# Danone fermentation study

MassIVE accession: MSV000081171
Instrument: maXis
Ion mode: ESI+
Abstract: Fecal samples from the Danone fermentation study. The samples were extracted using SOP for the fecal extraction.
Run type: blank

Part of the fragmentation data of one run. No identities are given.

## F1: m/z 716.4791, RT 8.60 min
abundant: 87.0434 | less abundant: 81.0325 88.0451 101.0960 117.0885 145.0836 146.0866 161.1190 200.1199 203.1284 229.1420 287.1837 365.1347 713.4986

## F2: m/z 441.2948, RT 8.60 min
abundant: 441.2993 | less abundant: 85.0289 85.1030 100.0735 107.9637 143.0885 151.1448 209.0793 354.9835 371.1876 381.3056 418.0759 439.3015 439.3553

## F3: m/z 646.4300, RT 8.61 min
abundant: 337.1041 644.4529 646.4278 | less abundant: 87.0439 99.0819 157.1231 206.1452 371.2421 643.9566 644.9128 | low abundance: 81.0298 101.0974 264.2032 408.9552

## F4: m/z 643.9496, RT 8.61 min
abundant: 157.1247 640.4128 640.9039 643.9576 | less abundant: 87.0456 99.0818 117.0888 206.1334 235.1664 638.8479 641.4166 641.4807 641.9348 642.4258

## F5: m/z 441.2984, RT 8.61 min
abundant: 441.3018 | less abundant: 87.0451 101.0727 158.9943 184.2052 201.0519 315.1594 333.1972 439.2487 | low abundance: 310.3096 355.0923 380.8956 404.8513 439.3277

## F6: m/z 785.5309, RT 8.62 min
abundant: 117.0899 783.0526 783.5577 785.5337 | less abundant: 81.0320 87.0411 175.1328 186.1228 244.1694 291.2137 313.2012 365.1335 679.4581 775.5522

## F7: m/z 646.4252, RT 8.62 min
abundant: 337.1053 646.4263 | less abundant: 157.1225 206.1427 643.9545 644.4534 | low abundance: 133.0926 201.1331 215.1646 272.1801 367.1896 422.1819 643.4821 644.3524

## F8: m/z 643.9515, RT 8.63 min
abundant: 99.0814 157.1191 177.1181 206.1398 235.1657 623.4196 640.4088 641.4346 641.4836 643.9527 | less abundant: 215.1680 329.1891 641.9341 642.4097

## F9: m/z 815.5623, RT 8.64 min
abundant: 815.5595 | less abundant: 117.0891 175.1340 233.1743 813.0802 813.5827 | low abundance: 131.0740 244.1635 262.1933 273.7010 337.1064 729.9750 737.5105 812.5652

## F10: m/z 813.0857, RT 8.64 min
abundant: 175.1332 813.0848 | less abundant: 117.0894 159.1404 215.1449 233.1801 273.1674 308.7399 563.3687 646.9221 727.4437 805.5624 810.5995 811.1194

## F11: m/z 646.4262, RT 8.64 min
abundant: 337.1072 643.9597 646.4297 | less abundant: 157.1205 165.9416 206.1367 313.1968 336.7590 365.1010 365.1400 371.2355 412.4155 643.4558 644.4527

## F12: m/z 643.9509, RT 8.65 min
abundant: 157.1228 640.4103 640.9244 641.4461 641.9267 643.9514 | less abundant: 87.0406 175.1328 261.1106 293.2018 430.9728 573.8778 601.3944 640.8553

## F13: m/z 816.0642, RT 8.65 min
abundant: 813.0843 816.0648 | less abundant: 117.0896 233.1766 813.5841 814.0868 | low abundance: 81.0290 99.0803 175.1329 186.1211 244.1672 337.0907 805.0721 812.5519

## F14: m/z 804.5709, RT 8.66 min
abundant: 117.0913 175.1337 186.1240 215.1457 233.1776 | less abundant: 99.0816 101.0953 159.1314 234.1747 244.1651 291.2125 313.1993 408.3066 621.4034

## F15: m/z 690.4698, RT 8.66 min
abundant: 690.4726 | less abundant: 87.0444 157.1216 235.1601 264.1829 687.9930 688.4946 | low abundance: 81.0321 101.0994 188.9122 624.4521 669.9352 679.4637 688.8247

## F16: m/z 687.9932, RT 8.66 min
abundant: 157.1217 685.4440 688.0005 | less abundant: 87.0427 99.0785 117.0898 158.1261 235.1605 293.1986 337.1100 685.5116 685.9718 686.4467 686.4885

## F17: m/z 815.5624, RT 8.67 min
abundant: 815.5628 | less abundant: 813.0860 813.5873 | low abundance: 81.0308 117.0908 175.1326 215.1485 233.1738 244.1666 302.7133 331.2299 429.2786 804.5824 805.0724

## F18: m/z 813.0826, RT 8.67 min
abundant: 117.0906 175.1332 813.0847 | less abundant: 186.1258 233.1741 244.1537 273.1839 291.2136 371.2422 389.2429 429.2825 804.5673 810.6022 811.1113

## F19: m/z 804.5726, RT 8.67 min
abundant: 117.0907 175.1324 186.1243 215.1417 233.1746 244.1649 | less abundant: 118.0950 273.1850 291.2136 299.7321 302.2104 349.2605 371.2364 389.2500

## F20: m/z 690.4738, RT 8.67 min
abundant: 690.4728 | less abundant: 81.0327 99.0802 157.1217 235.1610 687.9921 688.4995 | low abundance: 115.0783 175.1315 177.1224 206.1380 264.1795 669.4561 679.4686

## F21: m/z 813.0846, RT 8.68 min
abundant: 813.0861 | less abundant: 115.0750 117.0905 175.1320 186.1251 215.1473 233.1753 805.5627 810.6083 811.1112 | low abundance: 81.0300 244.1659 302.7113 805.0752

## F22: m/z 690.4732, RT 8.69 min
abundant: 690.4738 | less abundant: 99.0809 157.1206 235.1615 687.9969 688.4907 | low abundance: 81.0331 117.0898 177.1244 206.1385 215.1683 264.1772 293.2061 429.2819

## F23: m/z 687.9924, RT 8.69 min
abundant: 157.1199 215.1671 687.9933 | less abundant: 81.0292 87.0428 99.0804 206.1392 235.1642 255.1606 264.1825 293.2014 429.2815 585.3967 685.4307

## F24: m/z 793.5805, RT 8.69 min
abundant: 117.0911 175.1319 233.1741 291.2170 | less abundant: 87.0451 99.0790 115.0763 118.0943 176.1376 204.1519 251.1871 262.1955 349.2626 407.2990

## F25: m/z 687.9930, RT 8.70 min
abundant: 99.0795 157.1207 206.1388 687.9968 | less abundant: 101.0950 117.0914 215.1608 235.1632 264.1774 293.2094 679.4835 685.4340 686.0135 686.4489

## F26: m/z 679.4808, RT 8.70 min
abundant: 99.0794 157.1228 206.1393 235.1604 337.1031 365.1363 366.1365 | less abundant: 117.0922 177.1207 233.1765 264.1784 273.2110 597.9520 677.4016

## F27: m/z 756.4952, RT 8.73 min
abundant: 754.0157 754.5209 756.4951 | less abundant: 87.0441 337.1052 | low abundance: 117.0901 145.0850 203.1243 258.1624 261.1676 287.1836 711.9607 733.4900 733.9985

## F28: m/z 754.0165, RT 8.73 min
abundant: 87.0437 754.0171 | less abundant: 81.0320 117.0925 229.1475 258.1659 337.1024 341.1958 711.9486 733.4955 733.9964 751.5344 752.0422 | low abundance: 233.1754

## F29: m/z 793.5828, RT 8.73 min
abundant: 117.0909 175.1340 233.1750 291.2165 | less abundant: 99.0802 101.0951 108.0851 115.0756 133.0835 204.1544 235.1809 262.7057 349.2594 465.3457

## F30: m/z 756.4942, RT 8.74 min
abundant: 754.0186 754.5223 756.4942 | less abundant: 87.0448 337.1043 711.9621 | low abundance: 81.0330 117.0905 200.1200 203.1234 229.1428 287.1841 341.1941 733.4861

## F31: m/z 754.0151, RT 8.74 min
abundant: 87.0439 337.1071 751.5464 754.0176 | less abundant: 99.0796 117.0919 145.0854 200.1226 203.1276 229.1423 711.9580 733.4927 733.9942 752.0417

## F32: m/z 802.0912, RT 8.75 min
abundant: 117.0907 175.1309 186.1231 215.1448 233.1726 273.1856 | less abundant: 81.0313 115.0738 118.0945 244.1653 291.2157 302.2093 371.2426 505.3361

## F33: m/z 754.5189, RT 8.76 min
abundant: 87.0440 711.9638 752.0436 754.5189 | less abundant: 81.0311 203.1242 337.1026 712.9645 713.9531 733.4825 733.5078 733.9993 751.5317 752.5547

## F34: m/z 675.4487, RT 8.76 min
abundant: 337.1064 365.1353 673.4672 675.4476 | less abundant: 115.0768 157.1237 175.1274 177.1160 233.1677 291.2193 293.2072 366.1323 672.9785 | low abundance: 293.3043

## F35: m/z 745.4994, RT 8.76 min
abundant: 87.0449 200.1225 | less abundant: 81.0290 101.0983 117.0904 186.1219 203.1273 229.1381 256.1909 258.1666 316.2044 319.2143 708.0096 719.4947

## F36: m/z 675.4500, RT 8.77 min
abundant: 365.1344 672.9726 675.4488 | less abundant: 87.0426 99.0794 117.0894 157.1237 206.1356 235.1642 337.1042 338.1127 366.1443 673.4744 | low abundance: 101.0949

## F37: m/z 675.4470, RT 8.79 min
abundant: 365.1350 675.4491 | less abundant: 157.1220 206.1347 337.1041 366.1371 672.9716 673.4664 | low abundance: 99.0786 177.1181 235.1547 429.2783 469.3124 663.4434

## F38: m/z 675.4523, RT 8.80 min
abundant: 365.1349 672.9691 673.4708 675.4514 | less abundant: 87.0452 99.0789 157.1208 337.1045 | low abundance: 233.1709 264.1796 366.1382 585.3978 631.3897 673.4054

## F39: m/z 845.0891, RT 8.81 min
abundant: 365.1363 807.9977 843.1141 845.0867 | less abundant: 117.0907 299.9289 563.9643 675.9813 807.8728 841.5682 841.6117 841.8943 842.1037 842.5966

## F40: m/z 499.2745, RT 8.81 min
abundant: 499.2733 | less abundant: 87.0423 132.0801 209.9060 284.8129 441.2685 457.2741 476.4058 495.5701 496.3338 496.5350 496.5691 497.2380 497.3949

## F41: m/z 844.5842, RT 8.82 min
abundant: 365.1360 844.5809 | less abundant: 117.0928 175.1308 366.1385 807.9998 841.2350 842.1069 842.6034 | low abundance: 215.1460 244.1617 273.1865 815.5459 841.5489

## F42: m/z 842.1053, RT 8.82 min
abundant: 365.1352 842.1016 | less abundant: 99.0881 117.0930 175.1348 186.1197 233.1725 273.1831 302.7105 337.1099 366.1432 756.4823 839.6391 840.1236

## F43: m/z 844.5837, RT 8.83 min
abundant: 842.6106 844.5834 | less abundant: 117.0899 365.1348 808.0036 842.1079 | low abundance: 175.1364 176.1402 244.1679 273.1930 337.1061 366.1426 840.8982 841.2385

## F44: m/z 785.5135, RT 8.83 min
abundant: 783.0423 785.5186 | less abundant: 87.0438 783.5383 | low abundance: 88.0463 145.0888 200.1222 417.2419 647.3996 733.4848 762.5068 763.0004 782.0770 783.2139

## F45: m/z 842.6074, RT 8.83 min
abundant: 117.0910 365.1367 842.6091 | less abundant: 81.0310 175.1318 233.1723 244.1751 313.1962 337.1037 349.2594 839.2407 839.6042 840.1430 840.8984

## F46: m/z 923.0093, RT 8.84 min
abundant: 677.9755 789.9901 923.0127 | less abundant: 245.9377 247.9317 256.9676 321.9290 342.9249 453.9456 454.9291 545.9550 565.9641 678.9734 790.9951

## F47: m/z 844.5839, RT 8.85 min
abundant: 842.6088 844.5811 | less abundant: 808.0023 842.1041 | low abundance: 117.0908 175.1303 215.1435 233.1756 273.1827 291.2132 313.1994 365.1360 841.5764 841.8993

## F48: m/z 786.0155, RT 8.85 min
abundant: 783.0363 783.5399 786.0157 | less abundant: 87.0446 763.0075 784.0413 | low abundance: 81.0271 200.1228 203.1299 229.1380 271.2072 337.1038 762.5055 763.5219

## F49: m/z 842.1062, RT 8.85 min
abundant: 117.0902 233.1735 842.1078 | less abundant: 81.0328 175.1345 273.1874 313.2032 331.2232 360.2448 389.2509 834.0961 839.5922 839.6273 840.1136

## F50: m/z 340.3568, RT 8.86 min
abundant: 340.3574 | less abundant: 338.1053 | low abundance: 83.0872 95.0872 102.0909 117.0369 150.1298 163.0766 256.2565 260.9807 262.2758 283.0203 314.6716 338.3381

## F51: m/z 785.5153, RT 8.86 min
abundant: 783.0386 783.5428 785.5163 | less abundant: 87.0441 763.5199 | low abundance: 145.0870 200.1230 203.1262 229.1425 287.1855 316.2079 762.5164 763.0200 783.1885

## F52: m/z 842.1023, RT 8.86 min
abundant: 117.0905 175.1320 842.1081 | less abundant: 81.0314 233.1736 273.1893 291.2174 365.1356 839.6307 840.1263 | low abundance: 87.0439 99.0800 836.5784 839.5743

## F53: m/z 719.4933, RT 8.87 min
abundant: 719.4949 | less abundant: 157.1211 717.0158 717.5195 | low abundance: 81.0318 99.0805 101.0980 115.0747 117.0905 159.1400 206.1414 215.1640 235.1600 351.2469

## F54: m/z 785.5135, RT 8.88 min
abundant: 783.0394 783.5404 785.5154 | less abundant: 87.0441 762.5126 763.0190 | low abundance: 200.1234 203.1288 229.1393 233.1712 258.1605 533.3226 763.5260 781.5626

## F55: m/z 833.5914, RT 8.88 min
abundant: 117.0909 175.1326 233.1750 244.1660 273.1858 | less abundant: 101.0954 118.0952 157.1041 186.1236 215.1444 291.2157 302.2065 313.1973 331.7290

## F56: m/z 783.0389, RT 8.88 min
abundant: 87.0437 783.0402 | less abundant: 81.0321 145.0848 200.1197 203.1270 233.1761 417.2442 739.5092 762.5333 763.0109 763.5085 780.5574 781.0594

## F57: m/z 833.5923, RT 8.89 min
abundant: 117.0909 175.1322 215.1445 233.1736 244.1660 | less abundant: 81.0309 99.0796 101.0973 115.0751 186.1250 273.1882 291.2166 302.2100 331.2289

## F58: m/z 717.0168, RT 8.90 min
abundant: 99.0798 157.1216 235.1586 717.0164 | less abundant: 87.0427 100.0851 115.0740 117.0903 206.1414 215.1611 264.1806 322.2272 708.5016 715.0413

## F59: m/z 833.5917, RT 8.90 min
abundant: 117.0909 175.1326 186.1225 215.1449 233.1740 244.1663 | less abundant: 81.0311 99.0800 101.0947 115.0739 273.1848 291.2161 302.2064 331.2248

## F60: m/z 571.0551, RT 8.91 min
abundant: 571.0524 | less abundant: 81.0310 175.1293 186.1245 567.5725 568.7064 | low abundance: 244.1646 282.2790 291.2154 310.3113 311.3122 312.3182 313.2002 569.0501

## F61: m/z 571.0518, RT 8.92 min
abundant: 571.0524 | less abundant: 117.0904 186.1239 311.3141 568.4005 569.3770 | low abundance: 81.0320 190.9056 215.1436 273.1868 283.2748 312.3174 567.5764 568.7189

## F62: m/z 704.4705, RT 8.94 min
abundant: 701.9930 704.4689 | less abundant: 99.0801 157.1212 175.1356 206.1382 215.1646 235.1643 293.2025 365.1342 702.4913 | low abundance: 87.0457 264.1836 579.9739

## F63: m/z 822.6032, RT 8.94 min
abundant: 117.0901 175.1306 233.1752 291.2161 | less abundant: 99.0794 115.0768 118.0929 157.1216 173.1181 176.1393 204.1535 234.1798 262.2000 407.3110

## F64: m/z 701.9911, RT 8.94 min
abundant: 157.1228 579.9777 698.4473 698.9537 699.4766 699.9781 700.4859 701.9932 | less abundant: 81.0317 99.0789 101.0945 206.1400 264.1818 561.3538

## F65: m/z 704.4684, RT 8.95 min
abundant: 704.4714 | less abundant: 157.1192 206.1341 215.1651 264.1861 365.1361 579.9792 681.9647 701.9897 702.4927 | low abundance: 115.0747 243.1270 353.2255 371.2392

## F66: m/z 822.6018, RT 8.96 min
abundant: 117.0900 175.1317 233.1743 291.2191 | less abundant: 87.0470 108.0860 115.0752 137.1059 157.1253 204.1548 215.1497 262.1959 291.1720 407.2949

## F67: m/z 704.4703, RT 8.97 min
abundant: 365.1354 701.9922 704.4710 | less abundant: 81.0307 99.0816 157.1257 177.1197 233.1745 366.1368 429.2869 579.9821 661.4573 664.0843 702.4976

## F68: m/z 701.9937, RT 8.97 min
abundant: 117.0882 157.1218 206.1377 337.1092 365.1312 698.3815 698.4630 698.9451 699.4820 699.9793 701.9933 | less abundant: 248.0580 338.1118 681.9617

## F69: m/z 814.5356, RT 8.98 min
abundant: 87.0448 812.0563 812.5605 814.5361 | less abundant: 117.0888 203.1231 229.1434 287.1791 337.1043 365.1326 791.5303 | low abundance: 262.1708 729.9705 792.0471

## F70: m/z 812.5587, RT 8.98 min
abundant: 87.0457 791.5263 792.0254 809.5807 812.5535 | less abundant: 203.1268 229.1567 258.1602 365.1414 587.5504 649.4243 762.5139 792.5417 810.5907

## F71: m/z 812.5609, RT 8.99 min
abundant: 87.0441 791.5346 792.0319 812.5568 | less abundant: 81.0324 175.1358 203.1281 233.1908 258.1657 365.1358 792.5463 809.5900 810.0917 810.5853

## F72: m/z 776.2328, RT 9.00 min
abundant: 223.0645 225.0429 285.0106 299.0616 300.0627 355.0707 356.0699 359.0282 360.0299 371.0995 372.1017 373.0951 445.1232 693.9917

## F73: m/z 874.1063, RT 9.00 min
abundant: 874.1113 | less abundant: 87.0450 117.0911 233.1765 844.5980 871.1312 871.6296 872.1179 872.5945 | low abundance: 389.2511 724.4861 787.5662 846.1256 870.6126

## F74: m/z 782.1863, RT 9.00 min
abundant: 299.0587 693.9940 782.1853 | less abundant: 87.0431 223.0615 285.0103 300.0599 301.0586 356.0681 357.0670 359.0281 371.1006 372.0977 373.0946

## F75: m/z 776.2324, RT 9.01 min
abundant: 223.0632 225.0436 285.0096 297.0832 299.0609 355.0698 371.1020 372.1023 373.0981 445.1206 446.1234 | less abundant: 356.0677 429.0854 693.9902

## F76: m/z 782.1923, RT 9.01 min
abundant: 225.0418 357.0683 371.0987 693.9918 782.1902 | less abundant: 287.0089 299.0598 300.0622 337.1048 355.0711 356.0696 372.1070 373.0964 445.1248

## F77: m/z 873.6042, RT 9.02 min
abundant: 871.6278 873.6009 | less abundant: 117.0919 175.1317 871.1280 | low abundance: 99.0796 101.0672 233.1777 371.2419 487.3332 844.5792 862.6174 870.1458 870.5934

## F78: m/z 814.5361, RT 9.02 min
abundant: 812.0584 812.5613 814.5361 | less abundant: 87.0437 792.0330 | low abundance: 200.1246 203.1248 229.1413 258.1673 729.9606 791.5339 792.5305 810.5807 812.9929

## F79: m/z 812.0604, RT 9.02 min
abundant: 87.0445 809.5850 812.0576 | less abundant: 117.0891 200.1235 229.1424 287.1857 337.1015 591.3743 763.0052 791.5318 792.0414 792.5314 810.0799

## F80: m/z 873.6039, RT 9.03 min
abundant: 873.6023 | less abundant: 117.0909 871.1268 871.6305 | low abundance: 99.0820 101.0926 175.1336 186.1251 233.1747 244.1669 389.2531 563.3701 587.5455 870.5953

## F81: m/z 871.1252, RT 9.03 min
abundant: 175.1335 871.1306 | less abundant: 117.0919 233.1747 389.2460 853.5802 868.6480 868.7462 | low abundance: 81.0320 115.0804 313.1907 786.5438 863.1083 869.3642

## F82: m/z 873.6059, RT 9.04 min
abundant: 873.6053 | less abundant: 117.0909 175.1312 871.1259 871.6292 | low abundance: 81.0311 115.0764 186.1242 233.1733 244.1653 337.1066 870.1270 870.6216 871.5151

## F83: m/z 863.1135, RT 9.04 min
abundant: 117.0902 175.1335 186.1242 215.1460 233.1737 | less abundant: 115.0779 176.1330 244.1659 273.1855 291.2156 302.2114 331.2258 349.2658 360.2519

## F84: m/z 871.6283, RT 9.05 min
abundant: 871.6272 | less abundant: 117.0914 175.1316 186.1230 233.1747 863.1206 868.6453 869.1529 869.6494 870.1197 | low abundance: 270.6986 273.1853 337.1052 862.6078

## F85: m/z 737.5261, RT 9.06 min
abundant: 87.0431 99.0801 157.1217 206.1390 235.1602 733.9951 734.4907 735.4508 | less abundant: 101.0957 117.0936 177.1200 293.7033 322.2241 429.2808

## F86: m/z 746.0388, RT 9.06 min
abundant: 157.1243 215.1665 746.0356 | less abundant: 81.0316 87.0428 99.0819 158.1299 175.1315 264.1823 727.9979 738.5092 743.5162 744.0599 744.4833

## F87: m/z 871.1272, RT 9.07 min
abundant: 871.1230 | less abundant: 81.0302 117.0906 175.1322 215.1412 233.1750 244.1656 863.1096 868.6541 869.1470 | low abundance: 255.1557 291.2173 795.5448 862.6074

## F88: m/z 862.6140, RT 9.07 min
abundant: 117.0909 175.1325 186.1233 215.1460 233.1750 244.1649 | less abundant: 81.0308 99.0806 176.1346 273.1881 291.2172 302.2069 313.2002 331.2303

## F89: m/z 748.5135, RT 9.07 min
abundant: 748.5140 | less abundant: 157.1238 746.0351 746.5427 | low abundance: 81.0311 87.0455 99.0818 100.0853 117.0932 206.1354 215.1680 264.1873 293.2032 745.1867

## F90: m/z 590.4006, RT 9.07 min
abundant: 587.5499 588.5519 590.3989 | less abundant: 81.0309 117.0900 175.1328 310.3098 588.3888 | low abundance: 186.1264 588.7183

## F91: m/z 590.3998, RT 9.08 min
abundant: 587.5499 588.5524 590.4003 | less abundant: 81.0299 117.0918 186.1267 215.1450 244.1652 310.3133 587.4690 588.3939 | low abundance: 175.1337 233.1785 247.8278
